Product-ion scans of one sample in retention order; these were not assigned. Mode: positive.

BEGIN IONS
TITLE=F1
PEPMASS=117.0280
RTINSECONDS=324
77.041 2
89.039 100
90.046 40
91.050 3
91.059 3
115.057 4
END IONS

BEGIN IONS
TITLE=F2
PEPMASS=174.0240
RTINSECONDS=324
70.070 4
76.031 5
76.036 3
91.054 8
103.044 55
104.025 13
104.046 8
105.055 15
105.063 8
114.028 3
114.034 4
115.041 32
115.049 17
117.058 9
117.068 4
119.089 6
129.059 2
131.038 9
131.050 3
131.084 3
132.064 4
132.076 4
133.050 17
133.059 9
133.102 4
141.044 4
143.034 10
143.040 14
143.050 2
146.064 5
158.100 4
159.030 12
159.056 14
159.098 6
159.105 7
160.063 100
END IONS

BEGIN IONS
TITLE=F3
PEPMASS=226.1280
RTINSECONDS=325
144.081 2
149.021 4
162.053 2
170.095 3
181.093 2
182.096 17
184.110 8
195.099 4
196.113 100
197.117 72
197.129 25
198.121 6
198.130 9
210.128 81
211.136 64
212.141 12
END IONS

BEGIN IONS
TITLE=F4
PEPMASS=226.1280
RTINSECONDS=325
162.057 5
170.097 5
182.097 14
183.102 3
184.114 3
195.107 4
196.112 94
197.121 100
198.125 7
210.128 82
210.139 19
211.136 65
212.139 5
212.149 3
224.145 4
END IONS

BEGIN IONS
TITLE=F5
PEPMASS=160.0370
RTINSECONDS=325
77.044 5
78.050 4
87.024 4
89.040 13
90.047 12
101.039 8
102.047 17
103.044 4
103.052 4
103.059 6
104.051 100
105.055 66
105.061 27
106.081 6
114.034 12
115.041 8
115.054 11
116.048 7
117.057 74
117.068 20
128.046 7
128.052 11
129.056 16
129.063 19
131.060 6
132.047 7
132.071 18
133.053 34
133.104 5
141.046 59
142.051 10
144.047 12
144.055 4
145.046 7
145.053 10
146.062 4
END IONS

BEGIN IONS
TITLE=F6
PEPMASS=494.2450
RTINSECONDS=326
494.268 100
END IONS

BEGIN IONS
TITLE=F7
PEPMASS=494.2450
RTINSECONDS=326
494.269 100
END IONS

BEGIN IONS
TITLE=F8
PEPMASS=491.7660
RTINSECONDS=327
89.052 22
100.115 28
111.045 28
133.087 72
133.094 60
133.104 32
144.078 100
160.082 25
166.086 48
166.097 24
171.066 38
173.069 48
177.118 97
208.125 23
209.169 28
221.135 23
264.170 34
265.112 34
303.162 24
315.239 33
318.042 23
381.015 57
411.208 23
452.162 53
456.385 30
469.322 24
474.307 31
491.768 53
END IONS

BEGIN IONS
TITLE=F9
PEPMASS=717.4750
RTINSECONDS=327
571.255 1
687.294 1
717.485 100
END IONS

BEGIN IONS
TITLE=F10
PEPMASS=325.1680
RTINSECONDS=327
56.060 32
102.056 30
110.067 28
113.015 26
113.102 30
114.099 35
130.051 30
139.069 30
144.089 27
145.089 26
146.060 31
147.101 27
150.019 41
153.123 24
163.090 28
163.131 34
168.146 31
175.153 38
179.078 33
189.093 34
190.056 51
196.176 68
197.117 75
213.195 36
213.208 27
219.090 53
232.141 25
237.094 33
244.141 31
267.266 51
270.105 35
279.202 29
307.185 100
307.204 34
307.959 31
308.250 35
END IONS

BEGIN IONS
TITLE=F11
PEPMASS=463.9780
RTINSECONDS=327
96.085 13
114.093 100
136.059 18
148.120 13
152.058 11
155.131 20
182.151 21
182.158 15
196.169 35
209.166 17
210.150 37
212.174 12
220.184 22
226.197 16
227.172 23
228.171 24
241.154 16
268.211 34
268.225 12
275.114 11
276.726 31
292.236 25
322.226 13
322.255 16
323.231 12
324.749 12
326.283 18
354.256 17
381.303 18
388.788 17
389.822 37
435.328 11
436.314 15
440.369 18
446.338 11
446.360 11
END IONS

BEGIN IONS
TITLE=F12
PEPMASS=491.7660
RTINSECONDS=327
71.050 34
89.067 80
109.031 48
114.088 52
123.090 51
144.073 100
145.053 34
149.029 42
155.093 38
160.076 48
166.080 78
171.070 71
195.098 31
217.093 39
221.143 34
242.199 61
251.184 30
265.106 41
269.048 32
271.036 35
335.015 30
374.191 31
379.008 40
381.303 36
410.205 34
417.813 34
431.191 34
446.149 51
448.298 42
469.818 46
475.258 40
491.761 70
END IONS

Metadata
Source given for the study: cover crops
Preparation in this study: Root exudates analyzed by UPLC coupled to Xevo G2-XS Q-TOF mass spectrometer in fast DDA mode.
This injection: material: root exudate
Project: CoverCrop RootExudates LCMS/MS DDA
